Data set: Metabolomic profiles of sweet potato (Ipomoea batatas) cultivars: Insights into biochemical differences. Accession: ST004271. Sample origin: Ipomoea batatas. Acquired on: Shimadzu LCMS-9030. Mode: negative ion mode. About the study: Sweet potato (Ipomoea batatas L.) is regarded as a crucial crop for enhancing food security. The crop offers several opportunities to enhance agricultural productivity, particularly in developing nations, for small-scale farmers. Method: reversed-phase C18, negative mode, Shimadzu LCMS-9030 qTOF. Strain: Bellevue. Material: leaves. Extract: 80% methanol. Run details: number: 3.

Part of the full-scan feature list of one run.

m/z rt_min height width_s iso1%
580.808 7.26 1.3e3 10 -
595.874 7.26 1.3e3 1 -
598.299 7.26 2.6e3 10 -
596.412 7.26 2.4e3 3 41
580.981 7.26 1.5e3 7 -
805.206 7.27 1.1e3 2 57
731.266 7.27 1.8e3 8 36
596.158 7.27 1.6e3 4 -
596.058 7.27 1.3e3 2 -
579.766 7.28 1.0e3 3 -
716.262 7.28 9.6e2 10 -
595.163 7.28 2.2e3 1 -
579.938 7.28 1.6e3 2 -
596.076 7.28 1.0e3 4 -
463.248 7.28 1.8e3 8 -
580.228 7.28 1.6e3 3 -
580.061 7.28 1.6e3 4 -
579.923 7.28 1.3e3 2 -
595.220 7.28 1.3e3 2 -
719.259 7.28 1.0e3 5 -
579.662 7.29 1.9e3 2 -
397.227 7.29 3.1e3 9 -
580.194 7.29 2.5e3 2 -
581.412 7.29 2.3e3 4 -
649.276 7.29 1.8e3 8 -
595.680 7.29 1.4e3 3 119
653.260 7.29 1.3e3 4 -
581.039 7.29 1.2e3 8 -
613.268 7.29 1.1e3 5 46
248.961 7.29 1.0e3 4 -
595.538 7.29 1.0e3 2 -
595.582 7.29 9.3e2 2 -
464.152 7.29 1.9e3 5 36
553.316 7.29 1.7e3 3 -
406.146 7.29 1.5e3 8 -
952.481 7.29 1.3e3 3 65
580.869 7.29 1.3e3 2 98
595.822 7.29 1.2e3 2 -
579.899 7.29 1.1e3 2 -
398.115 7.30 2.3e3 7 -
580.395 7.30 1.4e3 9 -
951.479 7.30 1.4e3 4 -
493.137 7.30 1.3e3 5 33
580.923 7.30 1.3e3 5 -
595.800 7.30 1.1e3 2 -
581.922 7.30 1.0e3 2 56
580.635 7.30 9.9e2 2 -
696.371 7.30 9.4e2 3 -
821.535 7.30 3.3e3 7 -
427.145 7.30 2.3e3 5 -
434.185 7.30 1.4e3 5 -
132.923 7.30 1.2e3 7 -
112.985 7.30 1.2e3 6 -
580.572 7.30 1.3e3 1 -
579.956 7.30 1.1e3 1 -
580.220 7.31 2.2e3 3 -
579.841 7.31 1.9e3 2 -
580.038 7.31 1.8e3 1 -
580.005 7.31 1.3e3 2 -
426.152 7.31 1.3e3 5 -
783.248 7.31 1.1e3 6 -
397.120 7.31 2.0e3 6 -
659.366 7.31 1.4e3 5 -
580.523 7.31 1.3e3 5 -
100.933 7.32 2.8e3 7 -
715.259 7.32 2.7e3 10 -
425.270 7.32 1.5e3 4 -
658.372 7.32 1.3e3 5 -
117.928 7.32 1.1e3 6 -
375.149 7.32 1.1e3 5 -
579.780 7.32 1.0e3 3 -
595.457 7.32 3.1e3 1 -
567.286 7.32 2.1e3 9 36
579.581 7.32 1.8e3 2 -
533.290 7.32 1.6e3 6 -
579.532 7.32 1.4e3 2 76
580.893 7.32 1.4e3 9 -
535.387 7.32 1.3e3 6 47
582.118 7.32 9.4e2 2 -
540.333 7.32 9.1e2 6 -
580.169 7.32 2.7e3 3 -
579.811 7.32 2.2e3 2 -
441.254 7.32 2.2e3 6 -
640.370 7.32 1.6e3 5 -
144.923 7.32 1.6e3 6 -
812.501 7.32 1.3e3 5 -
579.693 7.32 1.2e3 5 -
596.155 7.32 1.0e3 1 -
597.008 7.32 9.8e2 3 -
657.369 7.33 2.8e3 5 -
595.167 7.33 2.3e3 2 -
579.643 7.33 1.2e3 3 -
581.145 7.33 1.1e3 12 -
576.332 7.33 9.2e2 9 -
579.884 7.33 1.9e3 2 -
130.944 7.33 1.8e3 8 -
595.574 7.33 9.9e2 1 -
810.503 7.33 3.0e3 5 78
580.034 7.33 1.8e3 2 -
580.556 7.33 1.6e3 2 -
580.869 7.33 1.2e3 2 -
566.348 7.34 3.7e3 5 31
877.405 7.34 2.6e3 19 59
395.222 7.34 1.3e3 5 -
580.752 7.34 1.0e3 10 -
399.118 7.34 9.5e2 4 -
595.453 7.34 2.5e3 4 -
581.042 7.34 1.2e3 3 -
580.448 7.34 2.0e3 3 -
579.575 7.34 1.6e3 2 -
475.263 7.34 1.3e3 5 -
967.508 7.34 9.8e2 2 -
977.536 7.35 1.1e3 2 -
445.387 7.36 3.1e3 2 -
134.894 7.36 2.0e3 8 -
501.224 7.36 1.9e3 4 33
579.518 7.36 1.1e3 2 139
596.181 7.36 1.1e3 4 -
580.137 7.36 2.6e3 3 -
506.326 7.36 1.6e3 4 -
445.452 7.36 1.2e3 1 -
580.413 7.36 1.6e3 1 -
485.280 7.36 1.0e3 8 -
476.736 7.37 1.0e3 2 -
581.211 7.37 3.3e3 4 29
445.760 7.37 2.2e3 1 -
435.243 7.37 1.9e3 8 -
577.207 7.38 3.2e3 8 -
599.170 7.38 1.6e3 5 -
477.420 7.38 9.6e2 2 -
447.370 7.38 9.5e2 4 -
293.180 7.38 3.8e3 9 20
595.169 7.38 3.0e3 4 -
545.274 7.38 2.6e3 5 -
945.510 7.38 1.2e3 6 -
477.176 7.38 9.4e2 3 -
579.153 7.39 2.6e3 2 -
579.106 7.39 1.3e3 2 -
579.950 7.39 9.1e2 2 -
586.164 7.39 1.4e3 18 -
533.162 7.39 1.1e3 13 -
944.506 7.39 2.4e3 7 -
901.465 7.39 1.3e3 5 75
578.208 7.39 1.1e3 8 -
446.746 7.40 3.0e3 10 -
565.139 7.40 2.1e3 16 -
447.639 7.40 1.9e3 12 -
481.377 7.40 2.3e3 2 -
448.081 7.40 1.2e3 10 -
579.411 7.40 2.0e3 4 -
922.524 7.40 2.0e3 6 51
278.157 7.41 3.2e3 2 -
548.168 7.41 1.9e3 10 -
585.156 7.41 1.2e3 5 -
595.414 7.41 1.9e3 8 -
446.070 7.42 3.5e3 3 -
579.164 7.42 3.0e3 3 -
915.474 7.42 2.4e3 6 -
508.277 7.42 2.3e3 8 -
446.868 7.42 2.1e3 10 -
447.349 7.42 1.1e3 6 -
447.810 7.42 9.6e2 15 96
446.600 7.42 3.1e3 17 -
481.362 7.42 1.2e3 4 -
477.205 7.42 1.0e3 1 -
446.627 7.42 3.0e3 14 -
582.187 7.42 2.5e3 8 -
555.415 7.42 2.1e3 1 -
544.167 7.42 1.9e3 10 -
447.610 7.42 1.8e3 10 64
580.401 7.42 1.5e3 4 -
596.411 7.42 1.3e3 4 -
476.221 7.42 9.9e2 2 -
529.163 7.42 9.8e2 8 -
645.088 7.42 9.3e2 5 -
543.214 7.43 3.1e3 19 29
446.321 7.43 2.6e3 9 37
476.396 7.43 2.1e3 2 48
446.469 7.43 2.0e3 6 130
447.146 7.43 1.7e3 11 -
481.407 7.43 1.4e3 9 -
546.313 7.43 1.1e3 3 -
476.187 7.43 1.0e3 3 -
445.901 7.43 3.8e3 9 -
445.577 7.43 3.6e3 17 -
445.948 7.43 3.5e3 9 -
446.098 7.43 3.5e3 7 -
481.390 7.43 3.4e3 3 -
949.485 7.43 2.8e3 6 51
446.971 7.43 1.7e3 11 -
447.694 7.43 1.6e3 10 34
447.736 7.43 1.4e3 5 -
958.545 7.43 1.4e3 5 52
447.467 7.43 1.0e3 9 -
975.409 7.43 1.0e3 6 -
443.175 7.43 1.0e3 2 -
482.382 7.43 9.1e2 4 -
446.395 7.43 3.8e3 9 -
605.242 7.43 3.5e3 10 -
445.604 7.43 2.9e3 9 -
579.183 7.43 2.6e3 3 -
596.214 7.43 1.1e3 2 -
484.268 7.43 9.2e2 3 -
446.572 7.44 3.1e3 11 62
446.837 7.44 2.8e3 9 28
447.550 7.44 1.9e3 3 -
447.983 7.44 1.1e3 9 -
543.168 7.44 3.9e3 10 -
446.173 7.44 3.7e3 8 48
446.346 7.44 3.6e3 10 -
446.647 7.44 3.3e3 10 -
555.399 7.44 1.8e3 3 -
446.943 7.44 1.4e3 7 -
448.512 7.44 1.1e3 8 -
447.956 7.44 9.9e2 3 -
446.672 7.45 3.5e3 10 51
446.699 7.45 3.1e3 10 59
446.547 7.45 2.6e3 11 -
927.502 7.45 2.0e3 5 55
442.255 7.45 1.3e3 5 -
447.784 7.45 9.6e2 14 -
445.621 7.45 2.8e3 10 -
556.085 7.45 1.7e3 1 -
555.797 7.45 1.3e3 2 -
476.385 7.45 1.2e3 3 -
279.162 7.45 9.6e2 6 -
961.366 7.45 9.2e2 18 -
446.127 7.45 3.0e3 8 -
446.147 7.45 2.9e3 10 -
555.988 7.45 1.9e3 4 -
448.014 7.45 1.2e3 10 -
555.428 7.46 3.3e3 3 -
446.774 7.46 3.2e3 10 -
556.177 7.46 3.1e3 2 -
481.379 7.46 2.6e3 1 -
447.543 7.46 2.3e3 1 54
974.406 7.46 1.5e3 7 -
476.165 7.46 9.1e2 2 -
556.663 7.46 9.0e2 4 -
446.722 7.46 3.2e3 10 -
555.832 7.46 2.3e3 2 -
447.580 7.46 2.1e3 9 -
446.449 7.46 2.0e3 8 -
447.669 7.46 2.0e3 6 37
446.080 7.46 1.3e3 3 -
561.158 7.46 1.1e3 9 -
448.479 7.46 1.0e3 8 -
278.154 7.47 3.5e3 3 -
447.720 7.47 1.5e3 5 -
546.301 7.47 1.2e3 2 -
557.222 7.47 1.1e3 16 -
556.409 7.47 3.4e3 3 54
556.201 7.47 2.6e3 2 -
446.895 7.47 1.6e3 10 -
556.111 7.47 3.1e3 3 35
555.781 7.47 1.7e3 6 -
555.704 7.47 1.7e3 3 -
595.168 7.47 1.0e3 4 -
555.537 7.48 1.9e3 1 -
447.526 7.48 1.5e3 3 -
447.498 7.48 1.4e3 10 -
557.003 7.48 1.3e3 6 -
556.233 7.48 2.8e3 2 -
556.539 7.48 2.0e3 2 -
555.890 7.48 1.9e3 2 -
556.493 7.48 1.5e3 5 -
556.721 7.48 1.2e3 3 -
557.970 7.48 9.7e2 5 -
557.416 7.48 2.4e3 7 35
555.974 7.48 1.9e3 2 -
555.923 7.48 1.8e3 1 -
556.576 7.48 1.4e3 2 -
557.106 7.48 1.4e3 7 91
556.097 7.48 1.3e3 2 -
557.371 7.48 1.2e3 6 -
447.757 7.48 1.1e3 7 -
443.300 7.48 9.3e2 3 -
555.522 7.49 2.1e3 1 -
555.808 7.49 1.9e3 3 -
556.808 7.49 1.7e3 7 -
556.777 7.49 1.3e3 6 85
655.212 7.49 1.2e3 5 -
556.025 7.49 2.5e3 5 66
556.860 7.49 1.8e3 5 71
556.079 7.49 1.2e3 3 -
447.350 7.49 1.1e3 2 -
557.548 7.49 1.1e3 3 74
557.164 7.50 1.4e3 2 -
556.690 7.50 1.3e3 10 47
891.646 7.50 1.1e3 2 -
557.482 7.50 1.0e3 3 -
558.032 7.50 9.7e2 2 -
556.888 7.50 1.7e3 8 46
557.136 7.50 1.7e3 2 -
555.756 7.50 1.4e3 2 -
555.936 7.50 2.0e3 1 -
606.245 7.51 1.6e3 9 -
555.689 7.51 1.6e3 1 -
278.158 7.51 3.0e3 5 -
557.394 7.51 1.6e3 5 -
556.944 7.51 1.5e3 5 -
433.349 7.51 1.4e3 2 -
558.057 7.51 1.0e3 2 -
433.362 7.51 1.1e3 4 -
557.938 7.51 1.0e3 12 -
557.187 7.51 9.1e2 2 -
555.859 7.52 1.9e3 1 -
556.462 7.52 1.5e3 2 -
556.643 7.52 1.4e3 2 150
555.659 7.52 1.4e3 4 -
556.175 7.52 3.2e3 2 -
572.294 7.52 2.3e3 8 30
555.566 7.52 1.8e3 6 93
447.557 7.52 1.1e3 2 -
556.088 7.53 1.9e3 2 -
556.748 7.53 1.2e3 7 -
595.417 7.53 1.2e3 2 -
557.863 7.53 9.9e2 5 -
556.146 7.53 3.2e3 1 -
556.096 7.53 1.9e3 4 -
445.197 7.53 1.6e3 2 -
555.485 7.53 1.2e3 2 -
556.839 7.53 2.1e3 2 -
555.598 7.53 1.7e3 2 -
556.539 7.53 1.6e3 2 -
555.836 7.53 1.5e3 1 -
557.072 7.53 1.3e3 9 -
445.432 7.54 1.9e3 2 -
445.164 7.54 2.1e3 2 -
555.716 7.54 1.6e3 2 -
901.465 7.54 1.0e3 5 -
556.510 7.54 9.9e2 2 -
555.802 7.55 1.6e3 3 -
556.068 7.55 1.4e3 2 -
809.500 7.55 1.1e3 13 -
445.531 7.55 1.7e3 2 -
445.146 7.55 1.5e3 2 -
501.225 7.55 9.6e2 8 -
556.047 7.56 1.9e3 2 -
353.250 7.56 1.3e3 6 -
556.127 7.56 1.6e3 4 -
853.466 7.56 1.2e3 8 48
555.674 7.56 1.1e3 2 -
557.376 7.56 1.0e3 2 -
447.726 7.56 1.2e3 6 -
555.851 7.56 1.1e3 2 -
555.911 7.56 9.3e2 3 -
545.277 7.57 1.0e3 6 -
446.919 7.57 9.7e2 6 -
556.447 7.57 2.5e3 4 -
278.162 7.57 2.4e3 2 -
447.551 7.57 1.4e3 3 -
447.125 7.57 1.3e3 1 -
445.171 7.58 1.8e3 2 -
446.051 7.58 1.7e3 8 -
515.230 7.58 1.2e3 12 -
556.036 7.58 1.7e3 3 68
443.223 7.58 1.2e3 4 -
556.533 7.58 1.2e3 1 -
981.451 7.58 9.6e2 8 49
445.555 7.59 1.2e3 6 -
555.483 7.59 1.0e3 2 -
445.760 7.59 3.2e3 7 -
481.375 7.59 1.4e3 2 -
581.211 7.59 3.4e3 4 -
528.160 7.59 3.0e3 6 -
459.253 7.59 2.8e3 12 -
566.135 7.59 2.4e3 17 -
556.176 7.60 3.3e3 7 -
445.153 7.60 2.2e3 1 -
556.111 7.60 1.5e3 2 -
555.883 7.60 1.1e3 1 -
326.188 7.60 3.7e3 14 -
445.432 7.60 2.0e3 1 -
327.184 7.60 1.5e3 14 -
555.984 7.60 1.5e3 2 -
379.159 7.60 3.3e3 6 39
445.835 7.60 3.3e3 3 -
503.196 7.60 1.7e3 11 -
642.397 7.60 1.6e3 6 -
529.163 7.60 1.4e3 6 -
400.131 7.60 1.3e3 4 -
557.166 7.60 1.0e3 2 -
649.199 7.60 1.0e3 8 -
545.292 7.61 2.4e3 4 -
445.186 7.61 2.3e3 4 -
555.535 7.61 2.3e3 3 -
100.933 7.61 2.1e3 17 -
445.119 7.61 2.0e3 4 -
445.743 7.61 1.5e3 2 -
555.775 7.61 1.4e3 3 -
555.603 7.61 1.4e3 2 -
582.215 7.61 1.1e3 5 -
567.137 7.61 9.9e2 8 -
398.133 7.62 2.9e3 6 42
555.849 7.62 1.5e3 3 -
557.376 7.62 1.3e3 2 -
445.463 7.62 1.3e3 1 -
715.372 7.62 3.4e3 6 -
508.277 7.62 1.8e3 8 40
